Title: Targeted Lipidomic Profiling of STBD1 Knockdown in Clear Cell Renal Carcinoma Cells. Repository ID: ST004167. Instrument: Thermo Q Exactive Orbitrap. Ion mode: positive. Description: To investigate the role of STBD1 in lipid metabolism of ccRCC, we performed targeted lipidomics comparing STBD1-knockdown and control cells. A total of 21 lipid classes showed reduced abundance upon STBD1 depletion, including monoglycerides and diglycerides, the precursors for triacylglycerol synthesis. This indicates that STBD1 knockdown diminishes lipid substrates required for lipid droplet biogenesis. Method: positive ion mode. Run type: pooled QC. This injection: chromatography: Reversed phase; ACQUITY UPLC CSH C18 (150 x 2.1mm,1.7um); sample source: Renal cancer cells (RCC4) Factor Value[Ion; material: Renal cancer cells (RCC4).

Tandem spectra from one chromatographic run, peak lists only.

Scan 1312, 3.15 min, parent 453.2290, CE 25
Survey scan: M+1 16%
- DOMINANT, over 70%: 102.128
- TRACE, up to 10%: 97.482 / 153.565 / 333.966

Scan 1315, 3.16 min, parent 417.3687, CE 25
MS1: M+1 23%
- DOMINANT, over 70%: 119.086
- MAJOR, 30 to 70%: 95.086 / 97.894 / 120.089 / 206.052

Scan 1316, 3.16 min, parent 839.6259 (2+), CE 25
- DOMINANT, over 70%: 117.091
- MAJOR, 30 to 70%: 115.076 / 175.133
- MINOR, 10 to 30%: 87.045 / 97.484 / 99.081 / 101.097 / 108.086 / 157.122 / 233.175 / 409.102
- TRACE, up to 10%: 184.074 / 242.682 / 412.930 / 544.816 / 902.047 / 1364.845 / 1496.135

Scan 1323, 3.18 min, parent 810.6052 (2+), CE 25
- DOMINANT, over 70%: 117.091 / 227.201
- MAJOR, 30 to 70%: 87.045 / 108.086 / 115.076 / 175.133
- MINOR, 10 to 30%: 89.060 / 97.481 / 99.081 / 101.097 / 133.086 / 157.123 / 233.175 / 367.270 / 425.305 / 662.169 / 1162.124 / 1435.736

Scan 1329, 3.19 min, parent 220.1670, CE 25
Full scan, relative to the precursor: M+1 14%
- DOMINANT, over 70%: 220.169
- MAJOR, 30 to 70%: 90.977
- MINOR, 10 to 30%: 120.080 / 179.902

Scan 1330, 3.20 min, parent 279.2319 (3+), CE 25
- DOMINANT, over 70%: 279.232
- MAJOR, 30 to 70%: 80.948
- MINOR, 10 to 30%: 81.071 / 95.086 / 97.065 / 97.481 / 106.838 / 110.272 / 121.101 / 140.994 / 161.133 / 219.209 / 243.211 / 261.222 / 378.790 / 392.571 / 604.219 / 677.493

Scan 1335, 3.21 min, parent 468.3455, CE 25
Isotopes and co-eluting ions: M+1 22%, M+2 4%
- DOMINANT, over 70%: 89.060 / 133.086
- MAJOR, 30 to 70%: 75.045 / 105.963 / 168.831 / 283.175

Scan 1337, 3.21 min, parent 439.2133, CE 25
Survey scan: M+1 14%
- DOMINANT, over 70%: 102.128
- MAJOR, 30 to 70%: 88.113
- MINOR, 10 to 30%: 97.484 / 159.581 / 248.703
- TRACE, up to 10%: 78.154 / 84.643 / 128.311 / 176.576 / 275.632

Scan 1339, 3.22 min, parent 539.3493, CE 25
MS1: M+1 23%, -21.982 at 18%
- DOMINANT, over 70%: 539.350
- TRACE, up to 10%: 119.964 / 160.890 / 469.089 / 492.445

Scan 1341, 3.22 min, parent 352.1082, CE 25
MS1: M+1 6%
- DOMINANT, over 70%: 102.128
- TRACE, up to 10%: 132.034 / 171.921 / 255.711

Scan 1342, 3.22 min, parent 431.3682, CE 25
- DOMINANT, over 70%: 80.268 / 88.590 / 97.480 / 107.849 / 110.610 / 148.992 / 192.789 / 240.350

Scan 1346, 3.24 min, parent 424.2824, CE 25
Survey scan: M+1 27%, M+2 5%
- DOMINANT, over 70%: 97.483
- MAJOR, 30 to 70%: 89.825 / 96.993 / 141.225 / 159.666 / 166.244 / 248.961

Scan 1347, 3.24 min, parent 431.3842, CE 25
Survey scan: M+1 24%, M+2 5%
- DOMINANT, over 70%: 97.481
- MAJOR, 30 to 70%: 78.830 / 110.915 / 139.731 / 141.792 / 146.399 / 157.859 / 174.129 / 331.507

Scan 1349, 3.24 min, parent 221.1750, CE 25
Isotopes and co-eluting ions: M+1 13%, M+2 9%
- DOMINANT, over 70%: 90.977
- MAJOR, 30 to 70%: 81.019
- MINOR, 10 to 30%: 94.027

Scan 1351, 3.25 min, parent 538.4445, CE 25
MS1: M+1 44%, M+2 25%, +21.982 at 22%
- DOMINANT, over 70%: 538.445
- MAJOR, 30 to 70%: 491.443
- MINOR, 10 to 30%: 351.323 / 377.339 / 417.371
- TRACE, up to 10%: 128.075 / 184.074 / 253.825 / 473.436

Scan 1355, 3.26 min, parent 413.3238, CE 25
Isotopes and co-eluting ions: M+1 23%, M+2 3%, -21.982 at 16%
- DOMINANT, over 70%: 413.324
- TRACE, up to 10%: 103.333

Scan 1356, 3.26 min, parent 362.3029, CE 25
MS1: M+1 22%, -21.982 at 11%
- DOMINANT, over 70%: 362.303
- MINOR, 10 to 30%: 97.483
- TRACE, up to 10%: 110.155 / 254.404

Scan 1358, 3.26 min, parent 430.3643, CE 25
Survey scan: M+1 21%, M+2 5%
- DOMINANT, over 70%: 126.139 / 141.105 / 151.058 / 174.149

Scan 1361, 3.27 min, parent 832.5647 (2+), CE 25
- DOMINANT, over 70%: 227.201
- MINOR, 10 to 30%: 89.061 / 133.086 / 228.204
- TRACE, up to 10%: 87.044 / 97.479 / 97.485 / 100.076 / 117.091 / 137.422 / 153.744 / 177.113 / 184.074 / 196.818 / 491.518 / 653.781

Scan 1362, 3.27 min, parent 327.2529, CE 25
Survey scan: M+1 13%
- DOMINANT, over 70%: 327.251
- MAJOR, 30 to 70%: 89.060 / 97.102 / 127.112 / 200.764 / 285.151 / 305.896

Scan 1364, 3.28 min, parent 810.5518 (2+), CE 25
- DOMINANT, over 70%: 227.200
- MINOR, 10 to 30%: 89.060 / 133.086 / 228.204 / 580.571
- TRACE, up to 10%: 79.896 / 83.882 / 87.044 / 97.480 / 112.185 / 173.565 / 175.134 / 286.774 / 397.444 / 580.666 / 1208.748 / 1386.222 / 1480.023

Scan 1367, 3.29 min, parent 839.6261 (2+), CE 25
- DOMINANT, over 70%: 117.091 / 175.133
- MAJOR, 30 to 70%: 87.045 / 99.081 / 115.076 / 233.175
- MINOR, 10 to 30%: 97.483 / 101.097 / 108.086 / 157.123 / 407.300
- TRACE, up to 10%: 137.107 / 159.138 / 166.128 / 291.216 / 367.272 / 465.347 / 910.622

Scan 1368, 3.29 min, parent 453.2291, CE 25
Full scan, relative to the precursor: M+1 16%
- DOMINANT, over 70%: 102.128
- TRACE, up to 10%: 95.086 / 119.053 / 316.869 / 351.780

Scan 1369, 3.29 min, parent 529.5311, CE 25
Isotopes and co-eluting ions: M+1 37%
- DOMINANT, over 70%: 256.263
- TRACE, up to 10%: 104.107 / 184.074

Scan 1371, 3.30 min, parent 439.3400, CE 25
- DOMINANT, over 70%: 439.340
- MAJOR, 30 to 70%: 102.128
- MINOR, 10 to 30%: 88.113
- TRACE, up to 10%: 133.923

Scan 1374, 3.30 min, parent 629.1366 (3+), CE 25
- DOMINANT, over 70%: 97.480 / 97.486 / 117.091
- MAJOR, 30 to 70%: 90.918 / 91.584 / 97.570 / 115.076 / 141.302 / 449.365 / 741.750 / 788.904 / 844.836 / 844.991 / 932.480 / 1227.102 / 1362.789 / 1447.717 / 1567.669

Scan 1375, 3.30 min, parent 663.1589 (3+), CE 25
- DOMINANT, over 70%: 117.091 / 551.328 / 580.574 / 607.388
- MAJOR, 30 to 70%: 97.482 / 115.075 / 175.132 / 495.261 / 1443.745
- MINOR, 10 to 30%: 87.045 / 90.771 / 284.131 / 378.142 / 730.986 / 1205.439 / 1361.934

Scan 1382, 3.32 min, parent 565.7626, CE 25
- DOMINANT, over 70%: 435.303 / 547.355
- MAJOR, 30 to 70%: 79.872 / 87.045 / 150.817 / 239.108

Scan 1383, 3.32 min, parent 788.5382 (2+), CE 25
- DOMINANT, over 70%: 227.201
- MINOR, 10 to 30%: 89.060 / 97.482 / 133.086
- TRACE, up to 10%: 76.108 / 87.045 / 91.839 / 177.111 / 178.738 / 184.074 / 239.188 / 384.357 / 398.675 / 482.124 / 607.782 / 1061.180 / 1411.649

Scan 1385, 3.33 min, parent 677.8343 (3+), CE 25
- DOMINANT, over 70%: 184.073
- MINOR, 10 to 30%: 117.091
- TRACE, up to 10%: 97.483 / 133.086 / 163.232 / 175.133 / 204.277 / 294.010 / 311.154 / 381.246 / 461.857 / 897.162 / 1039.333 / 1190.653 / 1525.097 / 1654.399 / 1840.662 / 1861.228
